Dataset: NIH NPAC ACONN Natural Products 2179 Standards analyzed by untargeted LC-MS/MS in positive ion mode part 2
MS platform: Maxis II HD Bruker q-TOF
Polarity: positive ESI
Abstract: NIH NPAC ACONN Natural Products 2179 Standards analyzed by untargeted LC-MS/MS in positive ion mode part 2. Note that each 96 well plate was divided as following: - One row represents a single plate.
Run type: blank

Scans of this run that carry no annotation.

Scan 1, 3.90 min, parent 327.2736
ProductMz | Intensity
:--- | :---
95.016 | 100
327.271 | 91
113.027 | 40
77.005 | 27
79.020 | 22
309.262 | 11
81.072 | 4
121.024 | 4
310.274 | 4
118.030 | 4
215.063 | 3
117.073 | 3
249.260 | 3
281.225 | 3
105.072 | 3
253.191 | 3
114.026 | 3
173.088 | 3

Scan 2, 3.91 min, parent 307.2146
ProductMz | Intensity
:--- | :---
171.015 | 100
155.019 | 23
153.004 | 15
157.001 | 12
137.008 | 12
307.211 | 10
239.116 | 9
121.014 | 8
223.117 | 7
173.032 | 5
206.968 | 5
172.014 | 5
158.826 | 4
284.696 | 3
111.048 | 3
170.968 | 3
212.146 | 3
75.025 | 3

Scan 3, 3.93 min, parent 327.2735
ProductMz | Intensity
:--- | :---
95.017 | 100
327.274 | 65
113.027 | 34
77.005 | 23
309.261 | 19
79.019 | 17
115.061 | 6
159.086 | 6
310.320 | 6
97.034 | 5
81.068 | 5
161.100 | 4
131.052 | 4
109.031 | 4
81.004 | 4
93.031 | 4
75.023 | 4
145.071 | 4

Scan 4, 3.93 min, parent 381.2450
ProductMz | Intensity
:--- | :---
381.244 | 100
129.049 | 16
145.046 | 8
113.016 | 3
363.225 | 3
365.248 | 3
363.322 | 2
159.070 | 1
330.740 | 1
95.022 | 1
251.089 | 1
367.210 | 1
214.980 | 1
209.984 | 1
340.118 | 1
130.980 | 1
173.010 | 1
131.020 | 1

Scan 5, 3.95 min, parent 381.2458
ProductMz | Intensity
:--- | :---
381.244 | 100
129.048 | 24
145.040 | 8
131.028 | 6
113.017 | 3
363.235 | 3
365.298 | 3
130.043 | 3
186.999 | 2
233.002 | 2
146.051 | 2
227.943 | 2
132.974 | 2
197.108 | 2
115.018 | 2
183.108 | 1
147.023 | 1
136.041 | 1

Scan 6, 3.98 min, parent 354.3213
ProductMz | Intensity
:--- | :---
79.020 | 100
331.304 | 65
313.293 | 54
117.073 | 36
95.016 | 34
97.031 | 19
93.036 | 19
332.305 | 17
131.091 | 13
349.314 | 13
147.083 | 12
77.004 | 10
354.322 | 9
99.064 | 9
295.279 | 9
107.054 | 8
103.057 | 8
135.085 | 6

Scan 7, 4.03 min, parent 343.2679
ProductMz | Intensity
:--- | :---
95.016 | 100
77.005 | 45
113.026 | 43
143.051 | 31
325.258 | 30
81.069 | 20
163.079 | 18
105.034 | 15
301.220 | 14
307.239 | 11
117.036 | 11
129.041 | 10
157.072 | 8
133.027 | 8
171.085 | 8
118.045 | 7
325.213 | 7
109.101 | 7

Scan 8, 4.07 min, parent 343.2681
ProductMz | Intensity
:--- | :---
95.015 | 100
325.257 | 48
113.027 | 33
77.002 | 29
81.069 | 21
143.056 | 13
129.036 | 13
307.250 | 12
301.226 | 12
171.084 | 10
161.070 | 9
147.049 | 9
163.076 | 9
297.228 | 9
96.054 | 8
76.989 | 8
109.037 | 8
207.206 | 8

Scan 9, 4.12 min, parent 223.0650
ProductMz | Intensity
:--- | :---
169.035 | 100
209.012 | 93
91.057 | 37
207.033 | 33
171.015 | 31
196.975 | 27
191.000 | 19
151.022 | 16
214.988 | 14
223.064 | 14
170.036 | 12
194.997 | 11
208.032 | 10
210.013 | 8
213.012 | 8
189.026 | 5
216.996 | 5
133.013 | 5

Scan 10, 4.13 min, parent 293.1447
ProductMz | Intensity
:--- | :---
227.022 | 100
211.028 | 67
225.044 | 63
169.035 | 16
209.013 | 16
228.024 | 15
213.010 | 9
226.049 | 8
245.035 | 7
167.056 | 6
229.029 | 6
91.056 | 6
212.028 | 6
293.146 | 5
151.025 | 3
246.038 | 3
207.029 | 3
194.996 | 3

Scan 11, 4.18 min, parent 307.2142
ProductMz | Intensity
:--- | :---
171.015 | 100
155.020 | 48
156.999 | 19
153.006 | 10
307.213 | 10
223.120 | 9
93.038 | 8
172.016 | 7
189.024 | 6
75.027 | 6
137.011 | 5
239.109 | 5
172.998 | 4
190.026 | 3
173.029 | 3
157.998 | 3
121.016 | 3
139.025 | 3

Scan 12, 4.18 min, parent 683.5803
ProductMz | Intensity
:--- | :---
353.286 | 100
354.287 | 18
367.267 | 9
368.268 | 6
353.226 | 3
355.289 | 3
369.283 | 3
339.246 | 3
337.235 | 2
338.243 | 2
370.292 | 2
171.017 | 2
643.600 | 1
155.018 | 1
383.259 | 1
355.249 | 1

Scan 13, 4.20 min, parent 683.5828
ProductMz | Intensity
:--- | :---
353.286 | 100
354.289 | 17
367.267 | 9
368.268 | 6
369.281 | 4
353.232 | 4
337.236 | 3
355.286 | 3
171.013 | 2
370.285 | 2

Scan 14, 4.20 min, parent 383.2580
ProductMz | Intensity
:--- | :---
383.260 | 100
129.046 | 10
365.253 | 9
145.045 | 6
131.044 | 5
289.090 | 4
130.051 | 4
115.056 | 4
113.058 | 3
95.009 | 3
365.308 | 3
351.748 | 3
127.059 | 3
187.091 | 3
185.151 | 3
364.317 | 3
250.994 | 2
147.042 | 2

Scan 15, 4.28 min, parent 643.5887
ProductMz | Intensity
:--- | :---
171.014 | 100
643.591 | 56
155.020 | 35
391.307 | 35
153.004 | 12
172.015 | 9
173.014 | 7
137.008 | 7
189.025 | 6
392.311 | 6
139.026 | 4
407.305 | 3
154.005 | 3
157.001 | 2
156.020 | 2
393.309 | 2
138.009 | 1
121.013 | 1

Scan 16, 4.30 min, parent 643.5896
ProductMz | Intensity
:--- | :---
171.015 | 100
643.593 | 46
155.020 | 36
391.307 | 24
153.004 | 14
172.015 | 12
137.009 | 10
392.308 | 7
189.026 | 5
173.013 | 5
156.998 | 4
139.025 | 4
156.020 | 4
121.013 | 3
157.019 | 2
407.301 | 1
408.305 | 1
154.005 | 1

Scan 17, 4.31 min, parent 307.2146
ProductMz | Intensity
:--- | :---
171.015 | 100
155.020 | 60
153.005 | 20
156.998 | 17
223.119 | 16
137.007 | 10
307.212 | 8
239.114 | 6
172.017 | 4
156.022 | 3
121.108 | 3
157.993 | 3
173.005 | 3
121.016 | 3
138.011 | 3
176.133 | 3
241.133 | 3
154.983 | 3

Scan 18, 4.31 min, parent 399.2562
ProductMz | Intensity
:--- | :---
143.015 | 100
213.053 | 82
171.020 | 48
155.012 | 46
291.243 | 46
128.059 | 31
146.066 | 31
215.038 | 31
191.071 | 30
363.244 | 27
163.026 | 27
119.053 | 26
181.952 | 26
133.103 | 25
123.081 | 25
296.233 | 24
380.327 | 24
121.103 | 24

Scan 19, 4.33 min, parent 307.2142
ProductMz | Intensity
:--- | :---
171.014 | 100
155.020 | 48
153.006 | 22
137.009 | 18
223.117 | 14
172.018 | 12
239.114 | 10
157.000 | 7
189.024 | 6
139.023 | 5
173.020 | 4
121.010 | 4
156.021 | 3
118.997 | 3
138.014 | 2
137.970 | 2
172.996 | 2
174.025 | 2

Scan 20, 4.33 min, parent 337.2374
ProductMz | Intensity
:--- | :---
139.037 | 100
249.184 | 78
140.041 | 55
191.109 | 41
120.094 | 40
137.001 | 36
263.200 | 34
153.052 | 30
162.002 | 29
125.018 | 28
110.957 | 27
192.145 | 26
195.171 | 25
87.959 | 25
209.003 | 24
291.130 | 22
179.067 | 21
244.959 | 21

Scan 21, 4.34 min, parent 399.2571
ProductMz | Intensity
:--- | :---
213.052 | 100
311.292 | 90
95.016 | 89
367.266 | 78
358.299 | 77
167.052 | 71
168.063 | 64
183.223 | 57
139.074 | 55
171.046 | 50
229.118 | 48
169.031 | 46
144.060 | 45
336.282 | 45
98.985 | 44
116.986 | 44
157.036 | 44
153.005 | 43

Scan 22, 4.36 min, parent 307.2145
ProductMz | Intensity
:--- | :---
171.016 | 100
155.020 | 58
223.119 | 14
137.007 | 14
156.999 | 13
153.005 | 11
172.016 | 11
93.036 | 8
139.023 | 8
172.996 | 6
173.028 | 5
189.025 | 5
156.017 | 4
121.013 | 4
154.983 | 4
240.124 | 2
117.069 | 2
175.012 | 2

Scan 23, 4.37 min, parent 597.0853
ProductMz | Intensity
:--- | :---
597.085 | 100
155.019 | 10
299.067 | 8
377.242 | 7
221.157 | 7
171.021 | 7
344.278 | 6
307.268 | 6
244.170 | 6
232.018 | 6
434.313 | 6
183.211 | 5
140.066 | 5
257.198 | 5
283.040 | 5
83.083 | 5
236.994 | 5
379.265 | 5

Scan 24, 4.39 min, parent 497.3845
ProductMz | Intensity
:--- | :---
497.386 | 100
171.014 | 32
155.017 | 10
475.399 | 6
140.069 | 5
172.011 | 5
227.116 | 4
223.123 | 4
230.008 | 4
326.050 | 4
173.019 | 4
175.101 | 3
217.012 | 3
131.052 | 3
137.014 | 3
143.007 | 3
95.016 | 3
174.966 | 3

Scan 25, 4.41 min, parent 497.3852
ProductMz | Intensity
:--- | :---
497.387 | 100
171.014 | 27
153.005 | 9
155.022 | 6
453.285 | 4
137.078 | 4
341.242 | 3
184.074 | 3
475.401 | 3
259.273 | 3
157.033 | 3
226.856 | 3
154.998 | 3
202.994 | 3
121.014 | 3
137.007 | 3
157.011 | 3
167.973 | 3

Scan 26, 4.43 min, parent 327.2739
ProductMz | Intensity
:--- | :---
95.016 | 100
113.027 | 46
327.271 | 30
77.004 | 26
121.031 | 10
96.017 | 6
141.075 | 5
115.057 | 4
145.069 | 4
309.264 | 4
147.084 | 3
101.075 | 3
159.086 | 3
114.017 | 2
129.076 | 2
309.211 | 2
80.021 | 2
253.193 | 2

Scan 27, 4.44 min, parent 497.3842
ProductMz | Intensity
:--- | :---
497.386 | 100
171.014 | 24
223.118 | 9
475.404 | 9
215.992 | 3
188.995 | 3
320.809 | 3
370.991 | 2
197.054 | 2
241.146 | 2
222.934 | 2
159.015 | 2
171.155 | 2
173.997 | 2
119.062 | 2
115.964 | 2
237.113 | 2
140.013 | 2

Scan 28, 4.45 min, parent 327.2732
ProductMz | Intensity
:--- | :---
95.016 | 100
113.027 | 32
327.270 | 31
117.036 | 12
77.004 | 12
131.053 | 10
309.259 | 7
145.067 | 5
96.016 | 4
97.038 | 4
159.087 | 4
79.018 | 3
135.049 | 3
114.026 | 3
81.073 | 3
281.230 | 3
96.995 | 3
161.088 | 2

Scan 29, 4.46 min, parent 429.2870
ProductMz | Intensity
:--- | :---
171.014 | 100
167.057 | 61
413.275 | 54
169.039 | 53
137.011 | 40
155.021 | 37
153.002 | 36
156.022 | 32
342.999 | 31
133.018 | 30
407.301 | 29
148.113 | 28
101.006 | 26
353.148 | 25
222.190 | 25
359.026 | 24
198.022 | 24
411.275 | 23

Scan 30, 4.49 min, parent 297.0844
ProductMz | Intensity
:--- | :---
283.031 | 100
267.000 | 92
225.044 | 77
227.023 | 58
91.057 | 32
281.050 | 20
267.996 | 16
223.028 | 14
284.031 | 14
73.044 | 11
209.014 | 10
226.047 | 10
247.013 | 9
228.026 | 9
109.068 | 9
285.010 | 9
241.039 | 8
265.022 | 8

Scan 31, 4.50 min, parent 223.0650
ProductMz | Intensity
:--- | :---
169.037 | 100
209.011 | 66
171.014 | 41
207.034 | 34
91.057 | 32
155.018 | 18
196.977 | 17
214.985 | 15
151.025 | 13
191.002 | 12
132.960 | 10
73.046 | 8
180.986 | 7
197.980 | 7
208.036 | 7
210.008 | 7
92.055 | 7
215.987 | 7

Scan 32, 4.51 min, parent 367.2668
ProductMz | Intensity
:--- | :---
367.265 | 100
283.033 | 24
285.048 | 19
266.998 | 7
286.044 | 7
284.033 | 6
301.046 | 6
267.034 | 4
299.062 | 4
269.012 | 4
300.067 | 3
197.057 | 3
227.024 | 3
267.996 | 2
252.986 | 2
91.057 | 2
271.007 | 2
225.027 | 2

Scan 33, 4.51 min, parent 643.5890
ProductMz | Intensity
:--- | :---
171.015 | 100
643.594 | 47
155.020 | 39
391.307 | 32
153.005 | 17
137.009 | 11
172.015 | 9
392.310 | 7
173.011 | 5
157.000 | 4
189.024 | 4
139.027 | 3
121.014 | 3
156.020 | 3
393.305 | 2
407.302 | 2
154.003 | 2
408.307 | 1

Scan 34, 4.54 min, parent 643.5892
ProductMz | Intensity
:--- | :---
171.015 | 100
643.592 | 43
155.020 | 40
391.308 | 30
153.004 | 12
172.014 | 10
137.009 | 8
173.014 | 6
392.312 | 6
156.999 | 5
189.025 | 5
156.020 | 4
139.025 | 4
121.014 | 2
407.298 | 2

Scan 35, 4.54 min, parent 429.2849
ProductMz | Intensity
:--- | :---
429.282 | 100
171.015 | 36
155.022 | 12
167.060 | 10
411.293 | 10
272.134 | 9
413.300 | 9
222.197 | 8
172.012 | 8
351.295 | 7
159.048 | 7
174.994 | 7
93.042 | 7
173.009 | 7
211.022 | 6
192.005 | 6
301.292 | 6
163.027 | 6

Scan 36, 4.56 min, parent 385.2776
ProductMz | Intensity
:--- | :---
143.014 | 100
157.031 | 50
171.044 | 30
367.264 | 14
185.063 | 13
117.044 | 12
301.047 | 12
171.017 | 10
114.012 | 10
142.042 | 10
166.981 | 9
206.928 | 9
122.014 | 9
95.019 | 9
172.033 | 9
217.095 | 9
285.057 | 8
369.109 | 8

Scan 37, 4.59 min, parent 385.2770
ProductMz | Intensity
:--- | :---
143.014 | 100
385.278 | 52
157.033 | 37
109.031 | 11
171.016 | 9
144.013 | 8
225.047 | 8
171.045 | 8
131.989 | 8
166.950 | 7
307.167 | 7
234.979 | 7
134.996 | 6
232.979 | 6
283.169 | 6
95.023 | 6
199.060 | 5
293.299 | 5

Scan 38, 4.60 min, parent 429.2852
ProductMz | Intensity
:--- | :---
429.279 | 100
155.022 | 36
171.013 | 24
169.051 | 18
143.069 | 14
311.287 | 12
187.059 | 10
365.320 | 10
153.004 | 9
411.283 | 8
310.316 | 8
156.013 | 8
168.055 | 7
337.120 | 7
226.029 | 7
147.117 | 7
182.986 | 7
167.056 | 7

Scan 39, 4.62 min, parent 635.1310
ProductMz | Intensity
:--- | :---
635.133 | 100
305.254 | 2
323.211 | 1
269.035 | 1
376.199 | 1
191.022 | 1
204.087 | 1
210.066 | 1
272.143 | 1
223.065 | 1
109.102 | 1
305.080 | 1
387.939 | 1
307.099 | 1
287.012 | 1
296.298 | 1
283.256 | 1
362.037 | 1

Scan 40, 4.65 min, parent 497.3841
ProductMz | Intensity
:--- | :---
497.384 | 100
171.015 | 15
155.017 | 4
153.001 | 2
223.119 | 2
175.010 | 2
123.120 | 2
475.395 | 2
391.310 | 2
275.214 | 1
199.153 | 1
323.859 | 1
229.221 | 1
417.232 | 1
352.416 | 1
396.235 | 1
196.027 | 1
122.991 | 1

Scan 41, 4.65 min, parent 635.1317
ProductMz | Intensity
:--- | :---
635.135 | 100
304.262 | 13
305.262 | 3
353.272 | 2
447.183 | 2
137.972 | 2
167.026 | 1
201.086 | 1
226.950 | 1
322.188 | 1
160.111 | 1
305.017 | 1
154.993 | 1
133.084 | 1
633.458 | 1
184.112 | 1
632.601 | 1
588.286 | 1

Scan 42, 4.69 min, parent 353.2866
ProductMz | Intensity
:--- | :---
79.020 | 100
331.305 | 32
313.289 | 30
117.073 | 29
97.032 | 22
95.017 | 20
113.028 | 16
131.086 | 15
93.038 | 12
77.040 | 11
77.004 | 10
135.085 | 9
99.063 | 8
103.060 | 6
75.026 | 6
115.058 | 6
81.001 | 5
121.068 | 5

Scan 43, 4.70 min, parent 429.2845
ProductMz | Intensity
:--- | :---
429.286 | 100
171.014 | 27
155.020 | 20
153.005 | 8
389.305 | 8
189.023 | 6
156.016 | 5
164.984 | 5
101.003 | 5
165.074 | 5
91.055 | 5
128.061 | 5
359.038 | 4
398.275 | 4
168.997 | 4
184.884 | 4
393.280 | 4
167.108 | 4

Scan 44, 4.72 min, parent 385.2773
ProductMz | Intensity
:--- | :---
143.014 | 100
385.281 | 24
157.036 | 8
199.080 | 7
144.020 | 6
283.286 | 4
312.228 | 4
149.046 | 3
132.048 | 3
369.138 | 3
110.957 | 3
126.974 | 3
132.997 | 3
324.341 | 2
367.291 | 2
327.051 | 2
145.062 | 2
185.058 | 2

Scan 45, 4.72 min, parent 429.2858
ProductMz | Intensity
:--- | :---
429.284 | 100
171.015 | 41
155.019 | 17
172.020 | 16
153.004 | 15
109.105 | 14
411.277 | 10
184.989 | 10
196.966 | 10
136.991 | 9
156.048 | 9
121.966 | 8
148.083 | 8
355.282 | 8
184.090 | 7
169.016 | 7
275.099 | 6
275.159 | 6

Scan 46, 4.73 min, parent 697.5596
ProductMz | Intensity
:--- | :---
455.300 | 100
697.565 | 82
456.303 | 24
369.283 | 16
679.550 | 9
188.029 | 8
367.270 | 7
445.278 | 6
426.296 | 5
229.032 | 4
469.326 | 4
457.306 | 4
511.364 | 4
497.346 | 4
218.040 | 3
427.310 | 3
215.055 | 3
483.334 | 3

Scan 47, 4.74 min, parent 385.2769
ProductMz | Intensity
:--- | :---
143.014 | 100
157.029 | 16
199.078 | 13
144.018 | 12
255.140 | 6
190.028 | 5
213.085 | 5
311.215 | 5
99.064 | 4
201.053 | 4
163.027 | 4
202.209 | 3
227.104 | 3
114.010 | 3
277.258 | 3
105.046 | 3
132.991 | 3
281.232 | 3

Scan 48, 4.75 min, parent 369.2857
ProductMz | Intensity
:--- | :---
91.060 | 100
285.009 | 80
268.982 | 79
73.047 | 40
266.999 | 39
299.070 | 39
303.019 | 38
283.037 | 29
109.068 | 26
355.070 | 25
269.060 | 17
96.996 | 16
301.011 | 16
357.952 | 14
145.066 | 13
149.043 | 13
301.045 | 13
333.315 | 13

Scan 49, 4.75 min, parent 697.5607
ProductMz | Intensity
:--- | :---
455.301 | 100
697.565 | 81
456.300 | 19
369.277 | 7
679.555 | 7
188.030 | 6
202.046 | 5
367.261 | 5
457.298 | 4
95.018 | 4
216.026 | 4
539.406 | 4
259.077 | 4
525.387 | 3
341.188 | 3
497.347 | 3
433.095 | 3
229.032 | 3

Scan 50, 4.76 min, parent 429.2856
ProductMz | Intensity
:--- | :---
429.285 | 100
171.015 | 19
155.016 | 16
163.079 | 8
301.171 | 7
317.966 | 6
160.989 | 6
169.049 | 6
131.000 | 5
426.295 | 5
407.309 | 5
256.139 | 5
201.091 | 5
153.007 | 5
143.999 | 5
172.995 | 4
173.993 | 4
138.986 | 4

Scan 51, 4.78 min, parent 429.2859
ProductMz | Intensity
:--- | :---
429.289 | 100
91.056 | 28
169.053 | 19
171.013 | 19
311.296 | 17
170.989 | 16
310.304 | 11
167.060 | 10
155.020 | 10
407.295 | 9
113.027 | 9
172.993 | 9
359.040 | 9
114.089 | 8
169.100 | 8
179.030 | 8
267.119 | 8
265.029 | 7

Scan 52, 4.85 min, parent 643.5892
ProductMz | Intensity
:--- | :---
171.015 | 100
643.592 | 51
391.306 | 39
155.020 | 34
153.004 | 20
172.015 | 11
392.310 | 10
137.009 | 8
173.014 | 6
121.014 | 5
189.026 | 5
139.025 | 5
157.000 | 4
156.020 | 3
157.016 | 3
139.008 | 2
407.304 | 2
393.305 | 2

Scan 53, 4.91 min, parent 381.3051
ProductMz | Intensity
:--- | :---
381.300 | 100
173.022 | 15
341.203 | 12
191.029 | 12
113.037 | 11
79.055 | 11
131.002 | 9
201.969 | 8
150.888 | 7
155.020 | 7
257.107 | 7
132.999 | 6
200.146 | 6
346.264 | 6
136.004 | 6
129.041 | 6
131.022 | 6
79.015 | 5

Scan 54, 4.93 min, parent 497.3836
ProductMz | Intensity
:--- | :---
497.385 | 100
171.016 | 16
155.020 | 5
475.416 | 3
441.229 | 2
121.015 | 2
124.003 | 2
157.017 | 1
155.088 | 1
441.199 | 1
93.071 | 1
153.000 | 1
172.021 | 1
442.229 | 1
332.254 | 1
391.314 | 1
226.256 | 1
407.320 | 1

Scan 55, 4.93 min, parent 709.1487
ProductMz | Intensity
:--- | :---
709.154 | 100
524.414 | 5
331.305 | 4
524.916 | 4
381.317 | 4
353.286 | 2
691.599 | 2
533.421 | 2
267.001 | 1
185.047 | 1
252.992 | 1
525.414 | 1
181.058 | 1
377.283 | 1
117.076 | 1
238.972 | 1
184.083 | 1
171.012 | 1

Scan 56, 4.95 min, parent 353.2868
ProductMz | Intensity
:--- | :---
79.020 | 100
95.016 | 33
97.032 | 28
313.292 | 26
93.037 | 21
77.005 | 20
117.074 | 19
113.027 | 19
331.303 | 15
103.057 | 14
111.049 | 13
77.041 | 12
75.025 | 11
131.091 | 10
115.059 | 10
147.085 | 9
81.001 | 9
97.049 | 7

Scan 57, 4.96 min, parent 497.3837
ProductMz | Intensity
:--- | :---
497.385 | 100
171.013 | 22
441.217 | 15
155.018 | 5
475.397 | 4
442.221 | 4
223.117 | 3
140.066 | 3
383.341 | 2
88.115 | 2
153.001 | 2
441.176 | 2
138.990 | 2
353.113 | 1
160.953 | 1
385.144 | 1
440.234 | 1
341.163 | 1

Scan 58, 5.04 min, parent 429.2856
ProductMz | Intensity
:--- | :---
429.284 | 100
155.019 | 31
171.013 | 16
359.027 | 13
121.033 | 13
157.006 | 12
296.110 | 12
169.048 | 10
148.077 | 10
321.202 | 9
263.139 | 9
411.240 | 8
122.986 | 8
138.999 | 8
156.022 | 8
79.004 | 7
81.067 | 7
135.081 | 7

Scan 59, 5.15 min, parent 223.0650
ProductMz | Intensity
:--- | :---
209.012 | 100
151.024 | 43
196.975 | 29
169.039 | 29
194.133 | 27
207.034 | 26
155.019 | 24
180.978 | 22
214.984 | 21
198.993 | 19
140.987 | 18
91.062 | 17
153.008 | 15
109.066 | 15
149.020 | 15
101.052 | 15
156.992 | 13
208.043 | 13

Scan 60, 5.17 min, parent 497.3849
ProductMz | Intensity
:--- | :---
497.384 | 100
171.015 | 24
155.021 | 7
223.118 | 7
475.405 | 5
153.005 | 4
173.029 | 3
139.024 | 3
239.114 | 2
391.312 | 2
170.989 | 2
189.029 | 2
172.994 | 2
121.014 | 2
137.005 | 1
476.426 | 1
329.244 | 1
461.151 | 1

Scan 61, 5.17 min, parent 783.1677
ProductMz | Intensity
:--- | :---
783.170 | 100
301.058 | 2
357.063 | 2
225.047 | 2
300.065 | 1
223.064 | 1
711.682 | 1
227.041 | 1
764.551 | 1
283.037 | 1
362.025 | 1
226.046 | 1
247.013 | 1
286.016 | 1
213.010 | 1
361.014 | 1
359.062 | 1

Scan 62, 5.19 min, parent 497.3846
ProductMz | Intensity
:--- | :---
497.383 | 100
171.015 | 73
155.019 | 37
153.005 | 15
475.397 | 13
156.998 | 7
223.118 | 6
173.024 | 6
391.308 | 5
172.011 | 5
156.012 | 4
189.024 | 4
240.113 | 4
139.028 | 3
137.009 | 3
141.003 | 3
214.178 | 3
122.021 | 2

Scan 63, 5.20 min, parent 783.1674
ProductMz | Intensity
:--- | :---
783.171 | 100
301.067 | 1
357.067 | 1
199.006 | 1
225.048 | 1
360.026 | 1
109.067 | 1
229.002 | 1
302.055 | 1
299.058 | 1
167.056 | 1
247.013 | 1
285.015 | 1
261.015 | 1
380.239 | 1
432.114 | 1
631.892 | 1
302.120 | 1

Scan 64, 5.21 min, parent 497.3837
ProductMz | Intensity
:--- | :---
497.385 | 100
171.015 | 36
155.020 | 13
475.402 | 9
223.119 | 6
137.009 | 5
139.023 | 5
391.306 | 3
153.005 | 3
239.117 | 2
156.024 | 2
172.015 | 2
189.026 | 2
102.991 | 1
476.405 | 1
173.026 | 1
440.717 | 1
175.010 | 1

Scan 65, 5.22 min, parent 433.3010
ProductMz | Intensity
:--- | :---
247.013 | 100
197.012 | 83
433.300 | 79
229.002 | 73
232.997 | 64
213.006 | 63
214.987 | 43
217.002 | 43
198.991 | 36
231.018 | 31
281.106 | 24
267.092 | 23
214.009 | 16
182.998 | 15
198.010 | 13
194.997 | 12
283.082 | 12
230.006 | 11

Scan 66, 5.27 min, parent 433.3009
ProductMz | Intensity
:--- | :---
247.012 | 100
197.012 | 79
213.007 | 75
229.002 | 75
433.298 | 71
232.997 | 52
217.002 | 42
214.986 | 37
231.016 | 32
198.991 | 31
267.092 | 20
230.000 | 17
194.996 | 15
196.977 | 13
248.012 | 12
281.106 | 12
182.998 | 9
198.014 | 9

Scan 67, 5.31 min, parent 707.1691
ProductMz | Intensity
:--- | :---
707.173 | 100
691.593 | 2
227.041 | 2
302.055 | 1
225.040 | 1
305.020 | 1
356.077 | 1
301.060 | 1
359.067 | 1
226.051 | 1
357.068 | 1
373.096 | 1
374.101 | 1
224.065 | 1
361.026 | 1
287.006 | 1
372.107 | 1
379.311 | 1

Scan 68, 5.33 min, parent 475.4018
ProductMz | Intensity
:--- | :---
171.014 | 100
155.020 | 49
475.406 | 28
153.002 | 18
172.017 | 12
391.305 | 11
156.022 | 10
173.013 | 10
189.027 | 9
223.120 | 8
121.014 | 7
139.028 | 6
137.010 | 6
251.043 | 4
363.167 | 4
156.996 | 4
351.148 | 3
348.154 | 3

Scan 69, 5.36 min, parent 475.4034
ProductMz | Intensity
:--- | :---
171.015 | 100
155.019 | 43
475.405 | 28
223.121 | 17
391.310 | 16
153.005 | 14
172.013 | 8
121.014 | 7
173.018 | 6
239.119 | 6
363.167 | 5
137.010 | 5
392.315 | 5
251.045 | 4
157.003 | 4
157.019 | 4
172.993 | 4
214.004 | 4

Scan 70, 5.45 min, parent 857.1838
ProductMz | Intensity
:--- | :---
857.187 | 100
226.046 | 1
225.055 | 1
299.058 | 1
223.063 | 1
355.070 | 1
303.053 | 1
224.066 | 1
431.093 | 1
362.028 | 1
356.067 | 1
228.038 | 1
227.058 | 1
300.062 | 1
375.110 | 1
357.067 | 1
91.056 | 1
287.020 | 1

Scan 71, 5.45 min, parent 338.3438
ProductMz | Intensity
:--- | :---
107.086 | 100
321.318 | 90
119.089 | 56
198.187 | 52
111.105 | 50
152.144 | 44
82.028 | 44
304.313 | 42
84.075 | 41
303.309 | 39
114.097 | 37
179.176 | 34
128.107 | 34
97.103 | 33
326.132 | 32
251.233 | 32
95.087 | 30
149.135 | 30

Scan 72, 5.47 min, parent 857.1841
ProductMz | Intensity
:--- | :---
857.185 | 100
299.067 | 2
300.064 | 1
301.066 | 1
287.004 | 1
357.075 | 1
167.058 | 1
302.064 | 1
225.046 | 1
374.099 | 1

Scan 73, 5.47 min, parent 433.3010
ProductMz | Intensity
:--- | :---
213.008 | 100
247.014 | 100
197.012 | 81
229.002 | 77
433.299 | 69
232.998 | 63
214.987 | 55
231.017 | 37
198.990 | 34
217.000 | 31
281.106 | 28
230.002 | 17
248.016 | 16
214.009 | 16
194.998 | 15
218.000 | 12
198.012 | 11
267.089 | 11

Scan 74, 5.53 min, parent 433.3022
ProductMz | Intensity
:--- | :---
247.012 | 100
197.012 | 99
433.301 | 95
213.008 | 91
229.001 | 64
232.998 | 62
231.018 | 44
217.000 | 39
281.106 | 38
198.992 | 34
214.988 | 30
283.085 | 26
194.997 | 19
248.016 | 18
248.991 | 17
210.993 | 14
196.974 | 14
215.022 | 13
